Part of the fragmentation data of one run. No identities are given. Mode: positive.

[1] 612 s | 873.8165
- 573.4858 <31>
- 574.4883 <47>
- 575.4991 <81>
- 576.5024 <100>
- 577.5159 <27>
- 578.5194 <40>
- 599.4996 <71>
- 600.5031 <99>
- 602.5183 <28>
- 856.7424 <70>

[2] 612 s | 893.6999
- 311.2386 <3>
- 312.2403 <2>
- 551.5020 <6>
- 552.5051 <9>
- 624.5048 <4>
- 877.7237 <55>
- 879.7384 <3>
- 880.7423 <100>
- 893.7034 <47>

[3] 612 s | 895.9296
- 551.5022 <4>
- 552.5047 <4>
- 589.5177 <2>
- 624.5012 <2>
- 877.7183 <38>
- 879.7401 <2>
- 880.7364 <72>
- 893.6985 <100>

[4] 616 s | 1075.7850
- 195.0352 <58>
- 599.5037 <4>
- 677.5480 <4>
- 679.5624 <13>
- 903.7368 <16>
- 939.8110 <100>
- 1007.7949 <4>
- 1024.6986 <8>
- 1024.8315 <87>
- 1075.7848 <26>

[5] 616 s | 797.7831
- 495.4399 <2>
- 496.4435 <3>
- 523.4714 <54>
- 524.4747 <100>
- 551.5023 <24>
- 552.5063 <54>
- 580.5389 <2>
- 649.5189 <11>

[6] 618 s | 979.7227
- 591.5363 <8>
- 603.5305 <5>
- 639.5287 <4>
- 649.5178 <4>
- 854.7318 <5>
- 915.7321 <4>
- 915.8137 <4>
- 919.7708 <5>
- 936.7980 <60>
- 941.7813 <100>

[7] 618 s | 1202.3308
- 429.0857 <5>
- 651.5343 <8>
- 653.5480 <20>
- 697.5184 <6>
- 936.8102 <8>
- 941.8135 <5>
- 979.7697 <53>
- 981.7900 <5>
- 998.8147 <100>
- 1202.3279 <34>

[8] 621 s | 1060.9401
- 627.5353 <5>
- 629.5459 <15>
- 647.5054 <4>
- 653.5501 <13>
- 673.5140 <5>
- 948.8008 <13>
- 957.7944 <8>
- 974.8151 <100>
- 989.8348 <9>
- 1060.9501 <12>

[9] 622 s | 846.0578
- 551.5011 <11>
- 575.5014 <16>
- 576.5038 <100>
- 831.7410 <21>

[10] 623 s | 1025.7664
- 195.0353 <15>
- 601.5166 <2>
- 603.5303 <2>
- 906.7552 <17>
- 950.8124 <4>
- 955.7671 <100>
- 991.7352 <7>
- 991.7786 <2>
- 991.8466 <17>
- 1025.7692 <6>

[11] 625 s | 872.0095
- 527.4789 <3>
- 545.4888 <2>
- 573.4867 <5>
- 574.4879 <2>
- 575.5046 <4>
- 577.5173 <4>
- 579.5326 <3>
- 601.5142 <20>
- 839.7463 <6>
- 857.7579 <100>

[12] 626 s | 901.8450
- 578.5210 <16>
- 599.5001 <56>
- 600.5035 <70>
- 601.5146 <95>
- 602.5176 <99>
- 603.5306 <96>
- 604.5338 <100>
- 606.5494 <20>
- 628.5364 <25>
- 884.7729 <76>

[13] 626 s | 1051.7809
- 195.0354 <24>
- 599.5009 <27>
- 600.5052 <50>
- 601.5172 <49>
- 602.5205 <84>
- 603.5317 <60>
- 604.5358 <100>
- 628.5384 <13>
- 884.7763 <11>
- 1051.7853 <18>

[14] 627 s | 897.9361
- 551.5022 <3>
- 599.5006 <11>
- 600.5045 <6>
- 601.5156 <6>
- 603.5353 <2>
- 605.5543 <2>
- 627.5333 <5>
- 865.7631 <5>
- 880.7440 <2>
- 883.7725 <100>

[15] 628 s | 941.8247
- 59.0641 <7>
- 905.7549 <27>
- 921.6719 <1>
- 921.7620 <25>
- 924.7981 <1>
- 938.8470 <1>
- 941.8257 <100>

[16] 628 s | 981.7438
- 603.5317 <5>
- 627.5314 <4>
- 629.5469 <11>
- 631.5646 <48>
- 649.5165 <13>
- 655.5632 <8>
- 675.5333 <6>
- 677.5465 <14>
- 959.8068 <12>
- 976.8287 <100>

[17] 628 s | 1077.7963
- 195.0359 <10>
- 631.5607 <3>
- 653.5428 <3>
- 655.5671 <9>
- 699.5284 <3>
- 976.8306 <18>
- 981.7825 <100>
- 1000.8279 <42>
- 1077.7844 <4>

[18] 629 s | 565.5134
- 195.0359 <31>
- 268.9491 <3>
- 310.9972 <6>
- 329.0074 <14>
- 353.0432 <3>
- 369.8919 <2>
- 371.0535 <100>
- 561.4918 <37>
- 565.5155 <52>

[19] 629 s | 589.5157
- 195.0357 <8>
- 201.0433 <2>
- 263.2393 <1>
- 310.9977 <2>
- 329.0060 <4>
- 371.0542 <25>
- 395.0713 <3>
- 561.5067 <8>
- 565.5153 <17>
- 589.5173 <100>

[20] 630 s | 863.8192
- 551.5020 <53>
- 564.5057 <11>
- 565.5176 <13>
- 566.5221 <24>
- 575.5032 <12>
- 576.5057 <24>
- 577.5170 <100>
- 589.5170 <14>
- 590.5219 <31>
- 604.5366 <9>

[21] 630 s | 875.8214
- 575.5011 <46>
- 576.5051 <92>
- 577.5166 <46>
- 578.5201 <79>
- 601.5180 <46>
- 602.5195 <100>
- 858.7594 <20>
- 863.7843 <15>
- 865.7926 <51>
- 867.7421 <88>

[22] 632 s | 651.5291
- 145.1051 <2>
- 341.3024 <7>
- 627.4655 <3>
- 627.5331 <100>
- 631.5655 <83>
- 631.6099 <4>
- 651.5343 <52>

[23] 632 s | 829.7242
- 184.0723 <1>
- 341.3024 <2>
- 551.5029 <3>
- 556.5205 <1>
- 573.4794 <3>
- 627.5335 <25>
- 631.5640 <22>
- 651.5309 <25>
- 827.1306 <1>
- 829.7214 <100>

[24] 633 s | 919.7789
- 59.0639 <13>
- 599.5001 <22>
- 601.5170 <20>
- 603.5320 <6>
- 615.5282 <28>
- 617.5499 <48>
- 891.8091 <6>
- 893.8062 <8>
- 897.7925 <16>
- 914.8152 <100>

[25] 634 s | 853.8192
- 369.3513 <57>
- 551.4977 <14>
- 552.5039 <24>
- 553.5077 <47>
- 554.5121 <30>
- 577.5158 <11>
- 578.5202 <51>
- 579.5234 <100>
- 580.5264 <86>
- 690.6165 <9>

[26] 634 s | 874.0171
- 551.4973 <7>
- 552.5039 <16>
- 553.5044 <22>
- 554.5104 <14>
- 576.5024 <11>
- 578.5196 <28>
- 579.5229 <49>
- 580.5265 <42>
- 600.5034 <7>
- 853.7921 <100>

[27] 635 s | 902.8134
- 263.2371 <11>
- 575.4999 <29>
- 577.5158 <15>
- 601.5137 <87>
- 603.5289 <100>
- 604.5729 <16>
- 605.5435 <56>
- 629.5458 <38>
- 885.7844 <44>
- 902.8099 <51>

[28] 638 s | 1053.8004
- 195.0349 <18>
- 945.8082 <100>
- 1053.7955 <13>

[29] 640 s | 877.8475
- 575.5016 <37>
- 576.5046 <66>
- 577.5164 <47>
- 578.5193 <80>
- 579.5326 <30>
- 580.5357 <52>
- 603.5322 <52>
- 604.5356 <100>
- 606.5511 <6>
- 860.7756 <7>

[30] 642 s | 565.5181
- 195.0354 <29>
- 268.9492 <2>
- 310.9956 <5>
- 329.0074 <12>
- 353.0464 <2>
- 371.0540 <100>
- 383.3653 <14>
- 537.5220 <96>
- 565.5200 <57>

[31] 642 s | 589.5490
- 195.0350 <31>
- 201.0452 <6>
- 310.9952 <9>
- 329.0091 <17>
- 371.0541 <100>
- 383.3686 <6>
- 395.0728 <9>
- 537.5229 <70>
- 565.0792 <6>
- 565.5139 <92>

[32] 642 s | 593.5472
- 195.0366 <2>
- 371.0514 <2>
- 537.5216 <3>
- 565.5150 <2>
- 589.5165 <34>
- 591.5325 <68>
- 593.5464 <100>

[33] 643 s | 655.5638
- 591.5316 <8>
- 593.5471 <16>
- 611.5411 <5>
- 617.1851 <3>
- 617.5494 <100>
- 655.5641 <27>

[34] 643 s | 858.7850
- 239.2372 <3>
- 551.5023 <61>
- 574.4848 <2>
- 579.5331 <100>
- 601.5147 <6>
- 602.5180 <4>
- 856.0419 <3>

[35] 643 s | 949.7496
- 593.5475 <6>
- 619.5659 <9>
- 625.5193 <3>
- 639.5326 <3>
- 858.7608 <15>
- 869.7657 <3>
- 883.7632 <4>
- 895.7685 <100>
- 923.8114 <5>
- 940.8228 <61>

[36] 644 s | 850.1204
- 537.5229 <45>
- 550.4927 <14>
- 551.4992 <21>
- 552.5045 <32>
- 561.5222 <100>
- 575.5020 <52>
- 576.5046 <95>
- 587.5405 <57>
- 834.5936 <30>
- 834.7837 <26>

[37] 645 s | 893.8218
- 59.0639 <3>
- 239.2365 <4>
- 265.2534 <6>
- 267.2697 <3>
- 551.5014 <7>
- 577.5174 <98>
- 579.5327 <86>
- 605.5486 <100>
- 607.5636 <3>
- 893.8224 <70>

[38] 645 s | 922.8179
- 577.5176 <5>
- 601.5184 <34>
- 603.5296 <27>
- 605.5488 <16>
- 615.5333 <18>
- 617.5481 <43>
- 619.5635 <37>
- 629.5512 <4>
- 899.8032 <5>
- 916.8320 <100>

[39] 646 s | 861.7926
- 562.5018 <3>
- 562.5271 <3>
- 563.5040 <2>
- 563.5378 <2>
- 564.5338 <3>
- 577.5163 <30>
- 579.5363 <31>
- 588.5384 <4>
- 605.5469 <27>
- 861.7842 <100>

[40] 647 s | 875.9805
- 575.5016 <48>
- 576.5052 <95>
- 577.5173 <58>
- 578.5204 <77>
- 579.5332 <15>
- 601.5168 <44>
- 602.5208 <100>
- 605.5485 <15>
- 858.7594 <17>
- 861.7875 <50>

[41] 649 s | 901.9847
- 565.5185 <5>
- 579.5334 <100>
- 593.5505 <8>
- 600.5052 <3>
- 601.5173 <16>
- 602.5214 <31>
- 603.5330 <10>
- 604.5355 <19>
- 866.8102 <4>
- 884.7767 <8>

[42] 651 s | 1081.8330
- 195.0359 <18>
- 623.5003 <5>
- 685.6119 <22>
- 687.6283 <4>
- 709.6082 <4>
- 924.8066 <4>
- 971.8737 <15>
- 989.8479 <8>
- 1006.8758 <100>
- 1081.8212 <18>

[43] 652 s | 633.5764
- 165.0898 <2>
- 371.0513 <2>
- 429.3714 <46>
- 627.5450 <3>
- 629.5460 <100>
- 633.5780 <70>

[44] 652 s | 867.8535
- 565.5172 <3>
- 566.5215 <6>
- 579.5326 <69>
- 580.5361 <100>
- 593.5491 <3>
- 594.5522 <8>
- 629.5491 <2>
- 633.5789 <3>
- 865.0667 <2>

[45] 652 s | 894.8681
- 579.5311 <83>
- 580.5379 <100>
- 592.5369 <47>
- 593.5428 <65>
- 594.5532 <53>
- 595.5557 <50>
- 606.5526 <39>
- 607.5568 <44>
- 620.5681 <27>
- 621.5723 <36>

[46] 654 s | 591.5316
- 537.5232 <15>
- 563.5391 <100>

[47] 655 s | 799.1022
- 217.0171 <61>
- 411.0459 <95>
- 563.5377 <27>
- 587.0602 <6>
- 591.5543 <29>
- 593.5463 <22>
- 605.0708 <32>
- 619.5621 <100>
- 781.0799 <4>
- 799.1000 <13>

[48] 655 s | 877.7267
- 563.5377 <17>
- 575.5020 <15>
- 576.5043 <25>
- 577.5165 <61>
- 578.5206 <100>
- 579.5303 <13>
- 580.5345 <20>
- 603.5328 <39>
- 604.5359 <85>
- 841.7589 <74>

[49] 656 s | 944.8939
- 575.5022 <7>
- 601.5172 <28>
- 617.5471 <14>
- 629.5479 <14>
- 643.5616 <6>
- 645.5803 <36>
- 647.5956 <43>
- 671.5944 <8>
- 923.8008 <100>
- 927.8339 <10>

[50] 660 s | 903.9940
- 369.3512 <9>
- 601.5161 <18>
- 602.5204 <34>
- 603.5320 <53>
- 604.5361 <100>
- 605.5465 <16>
- 606.5504 <31>
- 623.4991 <3>
- 630.5534 <5>
- 886.7894 <12>

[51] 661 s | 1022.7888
- 599.5000 <12>
- 671.5965 <5>
- 673.6136 <24>
- 885.7778 <3>
- 912.8074 <4>
- 937.8182 <81>
- 953.8483 <8>
- 964.8383 <7>
- 970.8743 <100>
- 1022.7964 <96>

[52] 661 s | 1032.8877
- 673.6124 <3>
- 687.6308 <11>
- 911.8084 <9>
- 937.8175 <100>
- 963.8318 <7>
- 964.8360 <10>
- 970.8722 <16>
- 1022.7868 <97>
- 1022.9061 <21>
- 1032.8851 <83>

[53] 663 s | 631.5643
- 605.5461 <24>
- 606.5529 <96>
- 631.5630 <100>

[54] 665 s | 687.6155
- 621.5809 <47>
- 646.6244 <3>
- 685.4538 <4>
- 685.6114 <100>
- 687.6242 <93>

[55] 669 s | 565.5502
- 195.0362 <30>
- 268.9495 <4>
- 310.9967 <6>
- 329.0063 <15>
- 353.0445 <3>
- 371.0538 <100>
- 565.5538 <98>

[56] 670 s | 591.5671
- 195.0357 <5>
- 268.9479 <1>
- 310.9978 <2>
- 329.0083 <5>
- 353.0427 <1>
- 371.0545 <27>
- 565.0771 <2>
- 565.3788 <1>
- 565.5534 <32>
- 591.5685 <100>

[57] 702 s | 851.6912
- 549.4866 <3>
- 550.4912 <4>
- 551.5010 <25>
- 552.5056 <42>
- 553.5084 <3>
- 576.5050 <4>
- 577.5168 <55>
- 578.5212 <100>
- 580.5342 <2>
- 606.5526 <2>

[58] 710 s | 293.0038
- 146.8731 <97>
- 148.8892 <75>
- 156.9975 <10>
- 193.0189 <14>
- 232.9823 <49>
- 235.0665 <29>
- 250.9935 <53>
- 269.0040 <100>
- 287.0119 <17>
- 293.0031 <12>

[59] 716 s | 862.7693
- 561.4851 <3>
- 563.5012 <15>
- 565.5164 <11>
- 575.5015 <12>
- 577.5162 <5>
- 589.5175 <16>
- 591.5316 <2>
- 603.5328 <8>
- 845.7513 <1>
- 862.7800 <100>

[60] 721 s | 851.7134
- 549.4863 <3>
- 550.4895 <4>
- 551.5002 <23>
- 552.5039 <42>
- 576.5043 <3>
- 577.5151 <54>
- 578.5192 <100>
- 606.5491 <3>
- 782.5658 <29>
- 851.7065 <24>

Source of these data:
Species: Rattus norvegicus
Preparation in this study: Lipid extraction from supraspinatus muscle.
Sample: setting: left shoulder; health: rotator cuff tear; material: supraspinatus muscle; time: 60 days after surgery
Title: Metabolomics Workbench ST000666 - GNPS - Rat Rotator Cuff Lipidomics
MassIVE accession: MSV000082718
